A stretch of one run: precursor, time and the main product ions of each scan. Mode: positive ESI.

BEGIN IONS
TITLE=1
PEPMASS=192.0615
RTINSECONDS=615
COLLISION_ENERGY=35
83.897 2
135.103 5
136.053 5
146.012 4
149.908 65
150.980 100
156.097 38
163.965 33
170.944 18
173.968 20
176.795 14
180.097 20
182.886 2
189.075 7
END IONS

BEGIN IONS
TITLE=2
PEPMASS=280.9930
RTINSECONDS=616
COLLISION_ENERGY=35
235.139 2
239.826 100
262.025 3
263.072 8
265.154 4
END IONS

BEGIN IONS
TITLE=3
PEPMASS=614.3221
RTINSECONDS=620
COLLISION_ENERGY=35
385.153 28
442.829 12
460.255 44
500.609 46
515.434 32
524.875 30
540.130 39
558.683 17
568.036 20
569.016 38
569.905 30
570.691 25
573.638 33
576.753 14
584.614 59
586.991 59
591.009 100
592.786 67
598.597 54
599.553 50
600.249 65
END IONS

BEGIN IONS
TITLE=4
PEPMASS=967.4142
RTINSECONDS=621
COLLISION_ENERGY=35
714.634 48
928.343 100
936.066 78
948.527 54
960.334 95
END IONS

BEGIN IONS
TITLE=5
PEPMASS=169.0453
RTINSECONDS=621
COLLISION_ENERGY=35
127.913 100
145.882 7
150.988 4
END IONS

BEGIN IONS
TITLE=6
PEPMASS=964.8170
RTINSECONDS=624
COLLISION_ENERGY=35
632.797 39
818.251 30
910.724 21
959.143 100
END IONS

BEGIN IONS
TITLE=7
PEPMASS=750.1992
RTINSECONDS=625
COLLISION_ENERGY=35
575.449 17
581.980 28
636.972 13
658.708 27
704.123 22
728.881 42
731.552 64
732.529 100
733.714 90
736.335 63
738.650 88
745.925 33
END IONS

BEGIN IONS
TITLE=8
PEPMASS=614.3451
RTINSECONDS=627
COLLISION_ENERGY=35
459.896 11
496.871 17
500.368 3
501.133 10
518.412 4
569.224 11
571.122 4
575.082 3
579.353 27
583.531 63
585.554 3
591.360 19
595.387 28
596.290 100
598.014 8
599.449 58
600.555 24
602.265 32
603.040 32
606.184 12
608.436 30
END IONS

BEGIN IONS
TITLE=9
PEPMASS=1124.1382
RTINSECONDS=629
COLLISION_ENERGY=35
572.570 26
780.277 31
791.249 62
937.605 20
992.045 100
1060.167 84
1101.333 47
END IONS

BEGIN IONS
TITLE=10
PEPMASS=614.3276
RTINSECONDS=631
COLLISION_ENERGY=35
328.126 7
361.904 10
483.567 32
552.198 23
568.067 12
585.226 41
586.828 16
590.873 55
595.991 25
601.698 100
606.249 47
END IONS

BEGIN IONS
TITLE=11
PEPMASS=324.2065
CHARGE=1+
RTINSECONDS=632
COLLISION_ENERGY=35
213.165 2
268.186 56
269.144 100
END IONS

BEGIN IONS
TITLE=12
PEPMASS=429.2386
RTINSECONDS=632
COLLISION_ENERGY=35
145.017 8
173.012 7
175.221 32
203.107 8
211.047 8
213.265 7
239.217 25
256.287 13
261.291 20
265.159 13
282.777 31
303.315 30
311.075 9
315.157 34
316.029 38
340.892 14
358.169 10
358.954 8
365.278 11
366.255 13
368.419 7
372.345 7
383.075 100
384.111 32
385.029 14
387.735 24
393.425 12
400.924 25
405.896 37
407.683 27
410.401 35
411.463 83
414.690 8
415.986 8
419.032 21
420.280 21
END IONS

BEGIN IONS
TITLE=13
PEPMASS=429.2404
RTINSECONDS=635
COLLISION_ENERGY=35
129.083 3
207.173 11
265.158 12
267.033 9
274.855 3
276.924 8
281.200 6
285.272 24
293.299 15
299.330 15
300.151 13
313.164 5
314.115 7
314.861 28
318.365 9
328.711 20
329.326 8
330.051 10
337.322 5
340.854 9
343.100 31
345.031 100
348.018 10
357.362 4
360.697 16
366.085 5
367.952 10
377.310 16
382.875 29
384.823 26
392.978 22
399.472 6
401.315 11
405.662 6
411.329 29
414.294 16
END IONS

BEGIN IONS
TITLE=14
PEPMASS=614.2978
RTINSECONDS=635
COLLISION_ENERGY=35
337.311 78
369.853 13
389.931 54
393.001 35
394.142 24
445.974 14
448.927 24
461.887 12
477.809 12
479.043 30
493.739 11
500.541 44
527.531 19
528.994 45
529.995 100
552.616 58
562.566 12
567.786 91
568.558 40
596.559 42
598.074 15
END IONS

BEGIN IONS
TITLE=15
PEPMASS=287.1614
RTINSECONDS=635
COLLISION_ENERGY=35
124.867 2
129.992 2
157.017 4
168.969 2
173.175 2
175.110 5
189.019 8
198.103 2
201.116 7
202.099 15
203.094 100
213.057 4
222.898 4
225.074 17
231.126 2
241.056 21
242.961 30
244.141 2
245.955 13
267.162 2
268.880 32
269.960 4
274.149 2
278.063 2
END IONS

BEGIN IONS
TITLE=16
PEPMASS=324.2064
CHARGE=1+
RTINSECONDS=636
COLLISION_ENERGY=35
213.153 3
239.023 3
240.801 5
268.177 63
269.172 100
279.025 2
307.004 2
END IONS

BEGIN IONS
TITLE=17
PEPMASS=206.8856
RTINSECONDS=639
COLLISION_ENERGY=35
131.095 28
132.936 100
151.129 19
162.875 25
166.005 29
188.070 29
189.168 77
191.183 15
191.888 19
END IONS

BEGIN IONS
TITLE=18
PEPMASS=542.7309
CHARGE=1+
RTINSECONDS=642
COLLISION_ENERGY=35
290.764 13
374.627 7
458.522 100
END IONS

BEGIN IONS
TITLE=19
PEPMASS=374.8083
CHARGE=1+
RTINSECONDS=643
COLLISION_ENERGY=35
290.753 100
END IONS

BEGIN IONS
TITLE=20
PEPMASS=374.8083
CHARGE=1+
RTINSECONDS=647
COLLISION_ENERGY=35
290.743 100
END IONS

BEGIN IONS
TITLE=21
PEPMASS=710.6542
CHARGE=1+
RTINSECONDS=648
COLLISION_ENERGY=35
374.795 5
458.294 2
458.950 19
542.691 100
626.449 37
END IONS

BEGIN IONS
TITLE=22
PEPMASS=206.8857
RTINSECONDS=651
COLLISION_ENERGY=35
122.833 100
END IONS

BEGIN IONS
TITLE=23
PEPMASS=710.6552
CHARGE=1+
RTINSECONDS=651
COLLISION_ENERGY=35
214.918 7
458.945 8
532.983 5
534.810 47
542.663 36
550.563 11
624.585 5
625.882 15
626.703 100
END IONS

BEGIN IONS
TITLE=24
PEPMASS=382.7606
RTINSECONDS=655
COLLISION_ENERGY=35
298.766 100
END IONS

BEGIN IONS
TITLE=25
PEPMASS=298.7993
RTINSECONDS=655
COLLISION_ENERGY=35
214.841 100
END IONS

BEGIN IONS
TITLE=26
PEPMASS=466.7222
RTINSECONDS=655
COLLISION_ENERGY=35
382.725 100
END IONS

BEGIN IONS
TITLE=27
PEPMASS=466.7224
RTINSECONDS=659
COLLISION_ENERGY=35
382.731 100
END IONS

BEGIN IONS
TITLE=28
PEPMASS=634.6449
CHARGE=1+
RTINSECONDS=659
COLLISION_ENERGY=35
382.811 9
550.521 100
END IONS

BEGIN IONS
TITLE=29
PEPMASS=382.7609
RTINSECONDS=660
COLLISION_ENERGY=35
298.771 100
END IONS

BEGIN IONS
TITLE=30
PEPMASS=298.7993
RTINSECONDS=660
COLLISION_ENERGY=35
214.809 100
END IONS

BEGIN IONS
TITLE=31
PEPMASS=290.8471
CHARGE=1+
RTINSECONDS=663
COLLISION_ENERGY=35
122.911 2
206.817 100
END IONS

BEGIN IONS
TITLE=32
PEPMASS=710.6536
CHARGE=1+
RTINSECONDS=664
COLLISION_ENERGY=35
323.150 6
461.041 2
506.529 3
531.213 2
541.923 20
542.747 38
604.530 12
623.769 13
624.814 4
625.791 100
626.583 65
638.977 3
642.623 3
650.839 8
END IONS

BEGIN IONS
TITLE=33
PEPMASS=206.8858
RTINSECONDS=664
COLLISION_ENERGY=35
122.811 100
END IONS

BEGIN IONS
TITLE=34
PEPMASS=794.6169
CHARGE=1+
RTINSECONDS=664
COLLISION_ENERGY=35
408.085 6
512.722 4
542.561 60
596.847 5
626.649 58
632.959 2
671.701 3
707.437 8
709.926 100
710.674 67
727.173 3
748.384 6
752.099 15
776.528 2
END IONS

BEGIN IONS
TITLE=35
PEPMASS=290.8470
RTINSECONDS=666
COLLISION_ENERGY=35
122.911 2
206.812 100
END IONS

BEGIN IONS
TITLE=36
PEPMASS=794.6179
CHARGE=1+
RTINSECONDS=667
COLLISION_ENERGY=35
458.754 12
513.015 10
542.588 81
595.144 9
626.391 17
632.718 10
638.933 7
679.764 7
680.629 12
709.882 100
710.748 27
748.149 10
748.826 5
752.741 17
755.526 3
END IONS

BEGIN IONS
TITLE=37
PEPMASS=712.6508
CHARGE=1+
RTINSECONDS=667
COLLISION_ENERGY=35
290.899 2
460.657 13
532.109 2
542.925 8
543.939 4
544.779 37
576.035 5
587.845 3
592.630 4
605.354 4
606.496 14
614.379 2
626.193 3
627.687 18
628.599 100
648.642 3
666.792 3
END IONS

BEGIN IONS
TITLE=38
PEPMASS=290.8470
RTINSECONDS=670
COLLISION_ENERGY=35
122.944 2
206.792 100
END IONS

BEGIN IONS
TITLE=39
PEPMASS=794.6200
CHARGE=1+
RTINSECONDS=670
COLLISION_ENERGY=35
291.116 3
380.461 3
458.333 12
513.041 7
530.942 3
541.737 4
542.556 52
544.944 5
596.945 10
611.939 3
623.898 8
626.270 47
633.094 6
650.958 5
661.771 3
688.449 5
692.916 6
705.100 3
707.857 4
709.698 22
710.384 100
722.847 10
734.961 2
775.926 3
END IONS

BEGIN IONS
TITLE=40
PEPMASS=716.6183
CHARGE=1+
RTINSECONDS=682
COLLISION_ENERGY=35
548.448 3
586.479 8
630.618 5
632.461 42
670.530 100
674.091 4
674.742 9
692.628 3
693.637 3
698.712 22
END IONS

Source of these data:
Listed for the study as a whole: Petroselinum crispum, blank sample
Instrument: LTQ-FT (Thermo Fisher Scientific)
Sample: treatment: cultivation shelf grown, 34S labeled; tissue: shoot; cultivar: Paramount
Title: LC-MS analysis of parsley
Repository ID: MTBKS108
